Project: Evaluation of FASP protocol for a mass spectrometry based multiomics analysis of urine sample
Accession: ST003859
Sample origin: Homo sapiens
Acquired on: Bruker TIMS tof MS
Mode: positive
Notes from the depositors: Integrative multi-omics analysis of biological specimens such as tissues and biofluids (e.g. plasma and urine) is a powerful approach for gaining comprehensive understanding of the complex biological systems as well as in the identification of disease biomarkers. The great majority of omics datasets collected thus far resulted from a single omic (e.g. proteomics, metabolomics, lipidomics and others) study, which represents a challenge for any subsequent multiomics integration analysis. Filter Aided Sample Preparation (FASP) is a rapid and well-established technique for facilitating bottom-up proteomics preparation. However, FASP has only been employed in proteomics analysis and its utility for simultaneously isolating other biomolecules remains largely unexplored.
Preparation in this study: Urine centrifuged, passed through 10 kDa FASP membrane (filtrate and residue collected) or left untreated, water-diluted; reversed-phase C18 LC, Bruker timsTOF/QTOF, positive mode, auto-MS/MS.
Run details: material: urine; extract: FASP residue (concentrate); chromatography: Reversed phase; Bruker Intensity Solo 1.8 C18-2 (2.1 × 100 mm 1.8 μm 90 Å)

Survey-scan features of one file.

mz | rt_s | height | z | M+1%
302.2066 | 285 | 8.7e3 | 1 | 15
345.1713 | 285 | 6.0e3 | 3 | 56
395.6865 | 285 | 5.2e3 | 2 | 34
224.1275 | 285 | 5.0e3 | 1 | 17
251.1494 | 285 | 4.4e3 | - | -
310.1749 | 285 | 3.7e3 | 1 | 22
42.0339 | 285 | 3.2e3 | - | -
440.7571 | 285 | 2.4e3 | - | -
315.8445 | 285 | 2.3e3 | 3 | 49
343.0871 | 285 | 2.1e3 | - | -
567.2653 | 285 | 2.5e3 | - | -
636.2773 | 285 | 2.3e3 | - | -
584.5970 | 285 | 2.3e3 | 3 | 123
736.8295 | 286 | 9.6e3 | - | -
118.0857 | 286 | 4.6e3 | - | -
301.1387 | 286 | 4.0e3 | - | -
737.3303 | 286 | 3.7e3 | - | -
751.0852 | 286 | 3.4e3 | 2 | 50
456.2073 | 286 | 3.1e3 | - | -
483.1198 | 286 | 3.0e3 | - | -
283.1284 | 286 | 2.9e3 | - | -
166.0493 | 286 | 2.6e3 | - | -
549.0018 | 286 | 2.6e3 | 2 | 57
600.8695 | 286 | 2.3e3 | - | -
536.1707 | 286 | 2.3e3 | 1 | 35
291.1369 | 287 | 9.6e3 | - | -
226.1177 | 287 | 7.4e3 | 1 | 14
195.1122 | 287 | 6.7e3 | 1 | 15
754.3378 | 287 | 6.6e3 | 2 | 115
589.6654 | 287 | 6.3e3 | - | -
173.0552 | 287 | 6.3e3 | 1 | 17
736.5785 | 287 | 6.3e3 | 2 | 103
297.1437 | 287 | 5.5e3 | - | -
589.4647 | 287 | 5.5e3 | - | -
589.8657 | 287 | 5.1e3 | - | -
342.1172 | 287 | 3.3e3 | - | -
148.0388 | 287 | 3.0e3 | - | -
140.0448 | 287 | 2.9e3 | - | -
243.0969 | 287 | 2.5e3 | - | -
289.0849 | 287 | 2.4e3 | - | -
603.8726 | 287 | 9.4e3 | - | -
754.5890 | 287 | 9.1e3 | 2 | 57
603.6720 | 287 | 7.1e3 | 1 | 15
604.2737 | 287 | 5.6e3 | - | -
756.3359 | 287 | 5.0e3 | - | -
849.8665 | 287 | 4.8e3 | 2 | 51
365.0944 | 287 | 4.6e3 | - | -
402.1748 | 287 | 4.2e3 | 1 | 35
196.1440 | 287 | 4.1e3 | - | -
264.0892 | 287 | 3.5e3 | - | -
601.0698 | 287 | 3.2e3 | - | -
547.1374 | 287 | 3.2e3 | - | -
590.0668 | 287 | 3.1e3 | - | -
213.1227 | 287 | 2.8e3 | - | -
601.2696 | 287 | 2.8e3 | - | -
604.4741 | 287 | 2.7e3 | - | -
604.0729 | 288 | 8.1e3 | - | -
508.1297 | 288 | 7.5e3 | 1 | 27
212.0911 | 288 | 6.5e3 | - | -
162.0213 | 288 | 5.7e3 | - | -
244.1284 | 288 | 4.7e3 | - | -
56.0493 | 288 | 3.6e3 | - | -
756.6686 | 288 | 2.8e3 | - | -
169.1328 | 288 | 2.4e3 | - | -
811.3509 | 288 | 2.4e3 | 3 | 113
428.6920 | 288 | 2.2e3 | 2 | 51
563.2555 | 288 | 2.2e3 | 2 | 69
559.5142 | 288 | 2.2e3 | - | -
303.1904 | 288 | 4.0e3 | - | -
195.0647 | 288 | 3.3e3 | - | -
447.1061 | 288 | 2.1e3 | - | -
651.1643 | 289 | 6.2e3 | 1 | 36
150.0549 | 289 | 6.1e3 | - | -
348.1389 | 289 | 4.2e3 | - | -
127.0860 | 289 | 3.9e3 | - | -
125.0703 | 289 | 3.5e3 | - | -
58.0649 | 289 | 2.7e3 | - | -
298.0405 | 289 | 2.3e3 | - | -
301.1745 | 289 | 5.8e3 | - | -
672.3000 | 289 | 5.1e3 | 3 | 90
653.1012 | 289 | 4.3e3 | - | -
348.0676 | 289 | 4.3e3 | - | -
316.0973 | 289 | 4.0e3 | - | -
181.0964 | 289 | 2.4e3 | - | -
691.3076 | 289 | 2.3e3 | 3 | 120
341.0823 | 289 | 2.2e3 | - | -
612.9058 | 289 | 2.1e3 | 3 | 136
214.1184 | 289 | 2.1e3 | - | -
688.9795 | 290 | 8.7e3 | 3 | 122
128.0700 | 290 | 7.3e3 | - | -
173.0915 | 290 | 7.3e3 | 1 | 10
783.3345 | 290 | 6.5e3 | 2 | 78
243.0714 | 290 | 6.5e3 | - | -
265.0844 | 290 | 5.9e3 | - | -
652.9001 | 290 | 4.6e3 | - | -
318.1536 | 290 | 4.1e3 | 1 | 21
517.7381 | 290 | 3.6e3 | - | -
358.1482 | 290 | 3.1e3 | - | -
652.6998 | 290 | 2.8e3 | - | -
60.0444 | 290 | 2.7e3 | - | -
